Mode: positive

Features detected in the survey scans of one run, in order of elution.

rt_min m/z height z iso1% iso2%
17.46 762.462 3.4e1 - - -
17.46 473.352 2.3e1 - - -
17.47 665.365 5.6e1 1 36 -
17.47 624.643 5.5e1 - - -
17.47 562.534 5.2e1 - - -
17.47 769.400 4.3e1 - - -
17.47 745.429 3.9e1 1 40 -
17.47 401.292 3.3e1 - - -
17.47 881.503 3.1e1 - - -
17.47 489.346 2.8e1 - - -
17.47 520.494 2.4e1 - - -
17.47 1528.953 2.1e1 - - -
17.47 528.544 1.8e1 - - -
17.47 533.379 1.6e1 - - -
17.48 904.529 5.5e1 - - -
17.48 638.651 4.5e1 - - -
17.48 607.610 3.7e1 - - -
17.48 547.500 3.2e1 - - -
17.48 600.544 3.0e1 - - -
17.48 933.515 2.7e1 - - -
17.48 429.332 2.7e1 - - -
17.48 572.530 2.7e1 - - -
17.48 839.468 2.6e1 - - -
17.48 619.605 2.5e1 - - -
17.48 496.489 2.3e1 - - -
17.48 523.506 2.1e1 - - -
17.48 585.294 2.0e1 - - -
17.49 602.567 4.5e1 - - -
17.49 635.635 3.6e1 - - -
17.49 692.720 3.0e1 - - -
17.49 583.613 2.2e1 - - -
17.49 730.704 2.1e1 - - -
17.49 583.492 2.0e1 - - -
17.50 563.535 3.8e1 - - -
17.50 965.438 1.6e1 - - -
17.50 550.539 5.5e1 - - -
17.50 658.623 3.9e1 - - -
17.50 663.465 3.7e1 - - -
17.50 617.575 2.4e1 - - -
17.50 701.659 1.4e1 - - -
